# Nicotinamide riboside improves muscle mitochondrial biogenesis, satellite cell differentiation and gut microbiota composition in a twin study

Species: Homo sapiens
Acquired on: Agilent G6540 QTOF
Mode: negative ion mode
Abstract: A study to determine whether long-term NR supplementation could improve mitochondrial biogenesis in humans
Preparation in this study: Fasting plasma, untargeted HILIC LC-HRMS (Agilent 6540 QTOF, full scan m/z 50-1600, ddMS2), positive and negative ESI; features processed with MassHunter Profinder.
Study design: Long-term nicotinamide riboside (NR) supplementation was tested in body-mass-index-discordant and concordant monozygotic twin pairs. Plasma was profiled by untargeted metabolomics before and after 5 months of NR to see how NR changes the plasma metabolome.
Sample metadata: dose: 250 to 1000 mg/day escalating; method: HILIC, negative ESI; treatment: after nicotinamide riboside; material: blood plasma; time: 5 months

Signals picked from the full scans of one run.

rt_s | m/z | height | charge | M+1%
57 | 937.011 | 1.1e3 | - | -
57 | 538.991 | 1.1e3 | - | -
58 | 436.992 | 1.5e3 | - | -
58 | 600.991 | 1.5e3 | - | -
58 | 687.001 | 1.4e3 | - | -
60 | 488.991 | 1.5e3 | - | -
60 | 885.007 | 1.1e3 | - | -
61 | 336.993 | 1.5e3 | - | -
61 | 656.999 | 1.5e3 | - | -
61 | 735.001 | 1.4e3 | - | -
61 | 238.996 | 1.4e3 | - | -
61 | 905.011 | 1.1e3 | - | -
61 | 792.993 | 1.0e3 | - | -
62 | 625.003 | 1.6e3 | - | -
62 | 610.999 | 1.6e3 | - | -
62 | 731.002 | 1.6e3 | - | -
62 | 254.989 | 1.6e3 | - | -
62 | 608.996 | 1.5e3 | - | -
62 | 562.998 | 1.5e3 | - | -
62 | 677.002 | 1.5e3 | - | -
62 | 733.004 | 1.5e3 | - | -
62 | 695.002 | 1.4e3 | - | -
62 | 660.999 | 1.3e3 | - | -
62 | 94.995 | 1.3e3 | - | -
62 | 721.000 | 1.3e3 | - | -
62 | 833.004 | 1.3e3 | - | -
62 | 751.005 | 1.2e3 | - | -
62 | 155.874 | 1.2e3 | - | -
62 | 819.007 | 1.1e3 | - | -
62 | 699.009 | 1.1e3 | - | -
62 | 839.004 | 1.1e3 | - | -
62 | 759.001 | 1.1e3 | - | -
62 | 847.005 | 1.1e3 | - | -
62 | 893.007 | 1.1e3 | - | -
62 | 901.010 | 1.1e3 | - | -
62 | 278.991 | 1.0e3 | - | -
62 | 971.011 | 9.9e2 | - | -
62 | 713.000 | 1.6e3 | - | -
62 | 542.998 | 1.6e3 | - | -
62 | 639.000 | 1.6e3 | - | -
62 | 494.994 | 1.6e3 | - | -
62 | 615.006 | 1.6e3 | 1 | 35
62 | 250.995 | 1.6e3 | - | -
62 | 242.989 | 1.6e3 | - | -
62 | 190.993 | 1.6e3 | - | -
62 | 506.995 | 1.6e3 | - | -
62 | 304.992 | 1.6e3 | - | -
62 | 691.001 | 1.5e3 | - | -
62 | 680.998 | 1.5e3 | - | -
62 | 588.999 | 1.4e3 | - | -
62 | 717.519 | 1.4e3 | - | -
62 | 658.999 | 1.4e3 | - | -
62 | 328.992 | 1.4e3 | - | -
62 | 737.001 | 1.4e3 | - | -
62 | 675.001 | 1.3e3 | - | -
62 | 679.003 | 1.3e3 | - | -
62 | 697.001 | 1.3e3 | - | -
62 | 795.001 | 1.3e3 | - | -
62 | 687.006 | 1.3e3 | - | -
62 | 320.998 | 1.3e3 | - | -
62 | 1033.990 | 1.3e3 | - | -
62 | 783.001 | 1.2e3 | - | -
62 | 789.000 | 1.2e3 | - | -
62 | 266.995 | 1.2e3 | - | -
62 | 684.999 | 1.2e3 | - | -
62 | 208.985 | 1.2e3 | - | -
62 | 863.003 | 1.2e3 | - | -
62 | 845.002 | 1.2e3 | - | -
62 | 753.011 | 1.1e3 | - | -
62 | 793.007 | 1.1e3 | - | -
62 | 963.008 | 1.1e3 | - | -
62 | 907.004 | 1.1e3 | - | -
62 | 756.996 | 1.1e3 | - | -
62 | 823.002 | 1.1e3 | - | -
62 | 889.011 | 1.0e3 | - | -
62 | 899.007 | 1.0e3 | - | -
62 | 134.865 | 1.0e3 | - | -
62 | 477.164 | 1.0e3 | - | -
63 | 370.994 | 1.6e3 | - | -
63 | 594.997 | 1.6e3 | - | -
63 | 648.998 | 1.6e3 | - | -
63 | 282.992 | 1.5e3 | - | -
63 | 462.995 | 1.5e3 | - | -
63 | 626.994 | 1.5e3 | - | -
63 | 781.004 | 1.5e3 | - | -
63 | 518.993 | 1.5e3 | - | -
63 | 693.002 | 1.4e3 | - | -
63 | 666.999 | 1.4e3 | - | -
63 | 209.000 | 1.3e3 | - | -
63 | 709.002 | 1.3e3 | - | -
63 | 558.995 | 1.3e3 | - | -
63 | 640.997 | 1.3e3 | - | -
63 | 761.005 | 1.2e3 | - | -
63 | 797.001 | 1.2e3 | - | -
63 | 752.998 | 1.2e3 | - | -
63 | 775.004 | 1.2e3 | - | -
63 | 859.004 | 1.1e3 | - | -
63 | 853.007 | 1.0e3 | - | -
63 | 867.000 | 1.0e3 | - | -
63 | 412.996 | 1.6e3 | - | -
63 | 620.997 | 1.3e3 | - | -
63 | 182.991 | 1.1e3 | - | -
63 | 824.998 | 9.8e2 | - | -
64 | 280.990 | 1.4e3 | - | -
64 | 779.006 | 1.3e3 | - | -
65 | 342.989 | 1.3e3 | - | -
65 | 534.992 | 1.2e3 | - | -
66 | 843.003 | 1.2e3 | - | -
66 | 576.990 | 1.5e3 | - | -
66 | 372.993 | 1.4e3 | - | -
66 | 460.993 | 1.1e3 | - | -
66 | 248.995 | 1.1e3 | - | -
68 | 316.990 | 1.5e3 | - | -
68 | 546.994 | 1.4e3 | - | -
68 | 378.996 | 1.3e3 | - | -
68 | 476.991 | 1.2e3 | - | -
68 | 877.006 | 1.1e3 | - | -
69 | 588.331 | 1.4e3 | - | -
69 | 394.988 | 1.3e3 | - | -
69 | 558.331 | 1.1e3 | - | -
69 | 364.996 | 1.1e3 | - | -
69 | 480.999 | 1.6e3 | - | -
69 | 366.998 | 1.3e3 | - | -
69 | 119.036 | 1.1e3 | - | -
69 | 867.007 | 1.1e3 | - | -
70 | 592.997 | 1.3e3 | - | -
70 | 282.997 | 1.1e3 | - | -
70 | 524.337 | 1.0e3 | - | -
71 | 332.996 | 1.4e3 | - | -
71 | 558.999 | 1.4e3 | - | -
71 | 556.315 | 1.3e3 | - | -
71 | 296.999 | 1.1e3 | - | -
71 | 612.997 | 1.3e3 | - | -
71 | 474.995 | 1.2e3 | - | -
71 | 476.996 | 1.2e3 | - | -
72 | 290.997 | 1.2e3 | - | -
73 | 404.996 | 1.5e3 | - | -
73 | 330.996 | 1.4e3 | - | -
73 | 895.005 | 1.1e3 | - | -
73 | 532.300 | 1.0e3 | - | -
74 | 392.992 | 1.4e3 | - | -
74 | 274.991 | 1.3e3 | - | -
74 | 518.996 | 1.3e3 | - | -
74 | 765.009 | 1.1e3 | - | -
74 | 348.991 | 1.1e3 | - | -
74 | 688.997 | 1.0e3 | - | -
74 | 280.986 | 1.2e3 | - | -
75 | 556.997 | 1.2e3 | - | -
75 | 721.000 | 1.1e3 | - | -
75 | 775.011 | 1.0e3 | - | -
76 | 583.003 | 1.4e3 | - | -
76 | 312.991 | 1.2e3 | - | -
76 | 813.003 | 1.0e3 | - | -
76 | 656.317 | 1.0e3 | - | -
76 | 480.995 | 1.4e3 | - | -
76 | 517.002 | 1.4e3 | - | -
76 | 364.993 | 1.3e3 | - | -
76 | 352.991 | 1.1e3 | - | -
76 | 240.991 | 1.1e3 | - | -
76 | 696.998 | 1.1e3 | - | -
76 | 733.009 | 1.0e3 | - | -
77 | 474.993 | 1.2e3 | - | -
77 | 624.997 | 1.2e3 | - | -
77 | 679.005 | 1.3e3 | - | -
77 | 298.998 | 1.3e3 | - | -
77 | 701.008 | 1.2e3 | - | -
78 | 566.997 | 1.6e3 | - | -
78 | 380.989 | 1.1e3 | - | -
78 | 506.325 | 1.0e3 | - | -
79 | 372.996 | 1.6e3 | - | -
79 | 637.001 | 1.5e3 | - | -
79 | 799.003 | 1.4e3 | - | -
79 | 288.995 | 1.3e3 | - | -
79 | 366.992 | 1.3e3 | - | -
79 | 422.995 | 1.5e3 | - | -
79 | 546.997 | 1.4e3 | - | -
80 | 314.994 | 1.6e3 | - | -
80 | 464.995 | 1.3e3 | - | -
80 | 504.309 | 1.2e3 | - | -
80 | 444.988 | 1.0e3 | - | -
80 | 306.997 | 1.5e3 | - | -
80 | 512.999 | 1.4e3 | - | -
80 | 520.991 | 1.4e3 | - | -
80 | 284.999 | 1.3e3 | - | -
81 | 291.001 | 1.4e3 | - | -
81 | 579.000 | 1.4e3 | - | -
81 | 671.004 | 1.4e3 | - | -
81 | 699.000 | 1.4e3 | - | -
81 | 729.001 | 1.2e3 | - | -
81 | 659.006 | 1.0e3 | - | -
82 | 342.987 | 1.6e3 | - | -
82 | 336.988 | 1.2e3 | - | -
82 | 791.014 | 1.1e3 | - | -
82 | 1103.651 | 1.3e3 | 1 | 59
82 | 582.995 | 1.3e3 | - | -
82 | 1025.631 | 1.2e3 | - | -
82 | 779.002 | 1.0e3 | - | -
83 | 528.996 | 1.5e3 | - | -
83 | 617.001 | 1.2e3 | - | -
84 | 394.988 | 1.6e3 | - | -
84 | 460.997 | 1.5e3 | - | -
84 | 587.005 | 1.5e3 | - | -
84 | 342.991 | 1.4e3 | - | -
84 | 563.002 | 1.2e3 | - | -
84 | 744.995 | 1.1e3 | - | -
84 | 449.254 | 1.1e3 | - | -
84 | 514.996 | 1.6e3 | - | -
84 | 640.992 | 1.1e3 | - | -
84 | 238.996 | 1.0e3 | - | -
85 | 404.997 | 1.5e3 | - | -
85 | 256.987 | 1.6e3 | - | -
85 | 554.997 | 1.5e3 | - | -
85 | 619.000 | 1.5e3 | - | -
85 | 701.002 | 1.3e3 | - | -
85 | 560.997 | 1.3e3 | - | -
85 | 735.003 | 1.3e3 | - | -
85 | 496.995 | 1.3e3 | - | -
85 | 444.993 | 1.2e3 | - | -
85 | 412.991 | 1.2e3 | - | -
85 | 825.002 | 1.1e3 | - | -
85 | 330.992 | 1.1e3 | - | -
85 | 875.003 | 1.0e3 | - | -
86 | 480.996 | 1.6e3 | - | -
86 | 318.988 | 1.6e3 | - | -
86 | 548.999 | 1.5e3 | - | -
86 | 400.998 | 1.5e3 | - | -
86 | 508.995 | 1.5e3 | - | -
86 | 550.992 | 1.4e3 | - | -
86 | 584.998 | 1.4e3 | - | -
86 | 428.994 | 1.4e3 | - | -
86 | 592.995 | 1.3e3 | - | -
86 | 749.000 | 1.2e3 | - | -
86 | 664.995 | 1.1e3 | - | -
86 | 797.006 | 1.1e3 | - | -
86 | 759.004 | 1.0e3 | - | -
86 | 809.004 | 1.0e3 | - | -
87 | 388.995 | 1.6e3 | - | -
87 | 530.995 | 1.5e3 | - | -
87 | 594.999 | 1.4e3 | - | -
87 | 228.992 | 1.4e3 | - | -
87 | 715.001 | 1.3e3 | - | -
87 | 807.002 | 1.3e3 | - | -
87 | 689.002 | 1.2e3 | - | -
87 | 857.005 | 1.2e3 | - | -
87 | 286.992 | 1.1e3 | - | -
87 | 298.993 | 1.1e3 | - | -
87 | 785.000 | 1.1e3 | - | -
87 | 915.002 | 1.0e3 | - | -
87 | 493.000 | 1.5e3 | - | -
87 | 646.999 | 1.3e3 | - | -
87 | 312.995 | 1.3e3 | - | -
87 | 474.994 | 1.3e3 | - | -
87 | 791.001 | 1.2e3 | - | -
87 | 280.989 | 1.2e3 | - | -
87 | 767.005 | 1.1e3 | - | -
87 | 793.004 | 1.1e3 | - | -
87 | 745.004 | 1.1e3 | - | -
87 | 272.993 | 1.1e3 | - | -
87 | 815.001 | 1.0e3 | - | -
88 | 516.996 | 1.6e3 | - | -
88 | 614.997 | 1.6e3 | - | -
88 | 230.989 | 1.5e3 | - | -
88 | 677.000 | 1.5e3 | - | -
88 | 669.004 | 1.5e3 | - | -
88 | 556.992 | 1.4e3 | - | -
88 | 362.991 | 1.3e3 | - | -
88 | 684.994 | 1.2e3 | - | -
88 | 310.992 | 1.2e3 | - | -
88 | 364.997 | 1.1e3 | - | -
88 | 771.002 | 1.1e3 | - | -
88 | 811.008 | 1.0e3 | - | -
88 | 721.007 | 9.8e2 | - | -
88 | 404.993 | 1.5e3 | - | -
88 | 546.999 | 1.5e3 | - | -
88 | 442.993 | 1.4e3 | - | -
88 | 711.000 | 1.3e3 | - | -
88 | 705.001 | 1.3e3 | - | -
88 | 352.993 | 1.3e3 | - | -
88 | 672.999 | 1.3e3 | - | -
88 | 252.990 | 1.3e3 | - | -
88 | 444.985 | 1.2e3 | - | -
88 | 713.001 | 1.2e3 | - | -
88 | 426.991 | 1.2e3 | - | -
88 | 332.998 | 1.2e3 | - | -
88 | 280.984 | 1.2e3 | - | -
88 | 281.001 | 9.9e2 | - | -
89 | 518.998 | 1.5e3 | - | -
89 | 250.995 | 1.2e3 | - | -
89 | 807.010 | 1.2e3 | - | -
89 | 661.004 | 1.1e3 | - | -
89 | 761.003 | 1.0e3 | - | -
90 | 336.992 | 1.5e3 | - | -
90 | 540.993 | 1.3e3 | - | -
90 | 606.996 | 1.2e3 | - | -
90 | 724.997 | 1.2e3 | - | -
90 | 478.990 | 1.2e3 | - | -
90 | 787.001 | 1.1e3 | - | -
90 | 980.997 | 1.1e3 | - | -
90 | 316.994 | 1.4e3 | - | -
90 | 552.997 | 1.2e3 | - | -
90 | 642.998 | 1.2e3 | - | -
90 | 708.998 | 1.2e3 | - | -
90 | 238.995 | 1.1e3 | - | -
90 | 222.765 | 1.0e3 | - | -
91 | 366.997 | 1.4e3 | - | -
91 | 294.688 | 1.2e3 | - | -
91 | 658.999 | 1.2e3 | - | -
91 | 364.992 | 1.1e3 | - | -
91 | 242.990 | 1.1e3 | - | -
91 | 182.825 | 1.1e3 | - | -
91 | 616.995 | 1.4e3 | - | -
91 | 348.991 | 1.2e3 | - | -
91 | 687.000 | 1.2e3 | - | -
91 | 707.000 | 1.1e3 | - | -
91 | 807.001 | 1.0e3 | - | -
91 | 774.999 | 1.0e3 | - | -
92 | 412.993 | 1.5e3 | - | -
92 | 654.998 | 1.3e3 | - | -
92 | 406.996 | 1.3e3 | - | -
92 | 551.000 | 1.3e3 | - | -
92 | 626.996 | 1.3e3 | - | -
92 | 278.988 | 1.2e3 | - | -
92 | 212.997 | 1.0e3 | - | -
93 | 500.993 | 1.6e3 | - | -
93 | 615.004 | 1.2e3 | - | -
93 | 524.999 | 1.2e3 | - | -
93 | 889.002 | 9.9e2 | - | -
93 | 382.997 | 1.6e3 | - | -
93 | 681.001 | 1.6e3 | - | -
93 | 464.998 | 1.5e3 | - | -
93 | 619.001 | 1.4e3 | - | -
93 | 336.987 | 1.2e3 | - | -
93 | 725.008 | 1.0e3 | - | -
93 | 761.014 | 9.8e2 | - | -
94 | 468.993 | 1.6e3 | - | -
94 | 292.989 | 1.4e3 | - | -
94 | 608.999 | 1.4e3 | - | -
95 | 292.987 | 1.3e3 | - | -
95 | 679.005 | 1.0e3 | - | -
95 | 340.994 | 1.5e3 | - | -
95 | 556.995 | 1.3e3 | - | -
95 | 258.996 | 1.2e3 | - | -
95 | 526.995 | 1.2e3 | - | -
95 | 250.992 | 1.0e3 | - | -
96 | 316.988 | 1.4e3 | - | -
96 | 604.997 | 1.3e3 | - | -
96 | 797.003 | 1.2e3 | - | -
96 | 284.995 | 1.1e3 | - | -
96 | 266.990 | 1.0e3 | - | -
96 | 304.996 | 1.2e3 | - | -
96 | 288.994 | 9.9e2 | - | -
96 | 779.000 | 9.9e2 | - | -
97 | 378.996 | 1.5e3 | - | -
97 | 302.994 | 1.4e3 | - | -
97 | 346.994 | 1.4e3 | - | -
97 | 690.995 | 1.3e3 | - | -
97 | 699.005 | 1.2e3 | - | -
97 | 871.004 | 1.0e3 | - | -
98 | 380.995 | 1.4e3 | - | -
98 | 803.004 | 1.2e3 | - | -
98 | 829.006 | 1.0e3 | - | -
98 | 663.001 | 1.4e3 | - | -
98 | 386.992 | 1.4e3 | - | -
98 | 286.989 | 1.1e3 | - | -
99 | 336.993 | 1.4e3 | - | -
99 | 320.996 | 1.2e3 | - | -
99 | 733.000 | 1.2e3 | - | -
99 | 755.003 | 1.1e3 | - | -
99 | 747.002 | 1.1e3 | - | -
99 | 763.000 | 1.0e3 | - | -
99 | 651.001 | 1.3e3 | - | -
99 | 428.992 | 1.3e3 | - | -
99 | 743.003 | 1.2e3 | - | -
99 | 834.999 | 1.1e3 | - | -
99 | 817.001 | 1.0e3 | - | -
99 | 833.007 | 9.9e2 | - | -
100 | 500.999 | 1.5e3 | - | -
100 | 348.993 | 1.4e3 | - | -
100 | 392.985 | 1.4e3 | - | -
100 | 627.002 | 1.1e3 | - | -
100 | 460.992 | 1.1e3 | - | -
100 | 855.007 | 1.1e3 | - | -
100 | 278.993 | 1.0e3 | - | -
100 | 603.002 | 1.0e3 | - | -
101 | 382.997 | 1.5e3 | - | -
101 | 606.997 | 1.1e3 | - | -
101 | 342.991 | 1.1e3 | - | -
101 | 744.997 | 1.1e3 | - | -
101 | 838.993 | 1.0e3 | - | -
101 | 552.993 | 1.1e3 | - | -
101 | 678.994 | 1.1e3 | - | -
101 | 666.994 | 1.0e3 | - | -
102 | 296.998 | 1.5e3 | - | -
102 | 342.987 | 1.5e3 | - | -
102 | 354.988 | 1.3e3 | - | -
102 | 372.998 | 1.5e3 | - | -
102 | 488.994 | 1.4e3 | - | -
102 | 587.000 | 1.3e3 | - | -
102 | 616.999 | 1.2e3 | - | -
102 | 659.008 | 1.1e3 | - | -
